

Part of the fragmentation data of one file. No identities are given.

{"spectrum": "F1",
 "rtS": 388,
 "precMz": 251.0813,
 "mz": [61.8901,95.0444,173.1208,208.0623,221.1497,231.7624,251.0812],
 "int": [0.016,0.015,0.018,0.064,0.024,0.016,1.000]}

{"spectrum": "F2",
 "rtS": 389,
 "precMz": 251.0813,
 "mz": [153.9605,203.8178,204.9307,208.0632,221.1491,236.0584,251.0812],
 "int": [0.025,0.022,0.031,0.417,0.028,0.037,1.000]}

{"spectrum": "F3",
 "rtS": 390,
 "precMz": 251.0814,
 "mz": [72.8885,208.0635,218.1670,251.0814],
 "int": [0.016,0.034,0.034,1.000]}

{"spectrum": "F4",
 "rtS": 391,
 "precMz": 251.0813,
 "mz": [54.9886,70.9426,86.0864,208.0636,218.1597,236.0586,251.0815],
 "int": [0.015,0.016,0.016,0.027,0.030,0.026,1.000]}

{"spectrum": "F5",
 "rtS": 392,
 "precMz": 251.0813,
 "mz": [150.9404,164.9398,170.9926,208.0624,218.1561,218.1767,248.1004,251.0811],
 "int": [0.015,0.016,0.015,0.050,0.027,0.020,0.013,1.000]}

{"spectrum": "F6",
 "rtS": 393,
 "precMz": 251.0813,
 "mz": [79.0624,85.0481,204.9279,208.0630,221.1487,251.0813],
 "int": [0.019,0.018,0.020,0.400,0.030,1.000]}

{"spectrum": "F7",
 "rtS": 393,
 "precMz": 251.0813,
 "mz": [76.0687,92.8945,208.0639,218.1688,251.0814],
 "int": [0.014,0.014,0.052,0.046,1.000]}

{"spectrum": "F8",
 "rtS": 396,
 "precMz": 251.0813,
 "mz": [208.0632,251.0813],
 "int": [0.476,1.000]}

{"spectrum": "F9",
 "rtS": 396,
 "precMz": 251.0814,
 "mz": [51.3022,59.3826,59.4394,63.4818,64.8857,67.2723,202.5306,208.0629,251.0815],
 "int": [0.011,0.013,0.015,0.014,0.016,0.013,0.015,0.029,1.000]}

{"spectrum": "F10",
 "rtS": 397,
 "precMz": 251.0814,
 "mz": [96.9011,208.0631,221.1474,236.0577,251.0813],
 "int": [0.020,0.413,0.027,0.027,1.000]}

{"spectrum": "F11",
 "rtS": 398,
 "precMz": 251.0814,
 "mz": [208.0630,218.1610,251.0815],
 "int": [0.028,0.044,1.000]}

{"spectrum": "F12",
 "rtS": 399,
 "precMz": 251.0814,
 "mz": [83.0972,144.0521,208.0626,208.9133,218.1623,251.0813],
 "int": [0.013,0.015,0.066,0.016,0.032,1.000]}

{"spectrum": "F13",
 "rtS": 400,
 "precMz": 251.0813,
 "mz": [180.0682,198.0781,208.0630,251.0820],
 "int": [0.253,0.132,1.000,0.141]}

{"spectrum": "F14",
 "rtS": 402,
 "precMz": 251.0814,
 "mz": [92.8722,208.0639,218.1544,218.1759,251.0813],
 "int": [0.012,0.029,0.015,0.028,1.000]}

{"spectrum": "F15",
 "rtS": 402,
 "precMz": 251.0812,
 "mz": [180.0681,198.0786,208.0628,251.0814],
 "int": [0.308,0.160,1.000,0.132]}

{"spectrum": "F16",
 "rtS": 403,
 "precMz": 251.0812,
 "mz": [63.0047,208.0634,221.1546,236.0578,251.0814],
 "int": [0.022,0.469,0.025,0.045,1.000]}

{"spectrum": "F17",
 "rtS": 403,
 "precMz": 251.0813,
 "mz": [180.0682,198.0794,208.0628,251.0821],
 "int": [0.372,0.235,1.000,0.148]}

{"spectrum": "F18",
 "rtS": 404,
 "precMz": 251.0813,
 "mz": [208.0634,218.1649,230.9420,251.0815],
 "int": [0.030,0.030,0.012,1.000]}

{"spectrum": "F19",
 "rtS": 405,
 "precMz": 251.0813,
 "mz": [180.0682,198.0786,208.0629,251.0810],
 "int": [0.336,0.168,1.000,0.108]}

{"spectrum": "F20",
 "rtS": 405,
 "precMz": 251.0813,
 "mz": [53.0536,106.0255,144.9399,208.0629,236.0578,251.0814],
 "int": [0.025,0.029,0.027,0.537,0.049,1.000]}

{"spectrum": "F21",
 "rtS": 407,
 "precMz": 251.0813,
 "mz": [58.0553,208.0632,221.1503,223.0859,236.0561,251.0813],
 "int": [0.023,0.461,0.037,0.032,0.031,1.000]}

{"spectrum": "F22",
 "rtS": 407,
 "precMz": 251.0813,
 "mz": [66.8884,81.9501,208.0629,218.1695,251.0813],
 "int": [0.017,0.013,0.058,0.021,1.000]}

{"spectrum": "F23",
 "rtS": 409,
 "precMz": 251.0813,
 "mz": [50.0522,77.9761,114.9551,208.0634,218.1667,251.0814],
 "int": [0.014,0.014,0.018,0.030,0.038,1.000]}

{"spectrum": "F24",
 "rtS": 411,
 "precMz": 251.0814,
 "mz": [100.9988,110.0162,208.0630,236.0559,251.0813],
 "int": [0.023,0.021,0.507,0.038,1.000]}

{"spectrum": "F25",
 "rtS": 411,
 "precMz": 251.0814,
 "mz": [59.0491,208.0627,218.1543,218.1757,251.0814],
 "int": [0.015,0.034,0.016,0.023,1.000]}

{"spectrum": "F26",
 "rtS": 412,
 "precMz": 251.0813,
 "mz": [208.0623,218.1641,251.0814],
 "int": [0.029,0.031,1.000]}

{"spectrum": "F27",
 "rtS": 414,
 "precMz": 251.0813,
 "mz": [163.1584,167.0198,208.0632,236.0571,251.0814],
 "int": [0.026,0.027,0.441,0.028,1.000]}

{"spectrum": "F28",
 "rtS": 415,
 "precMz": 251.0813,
 "mz": [52.8813,53.4453,62.6225,102.6762,117.6038,165.5608,208.0628,221.1439,251.0814],
 "int": [0.035,0.029,0.030,0.035,0.037,0.033,0.437,0.034,1.000]}
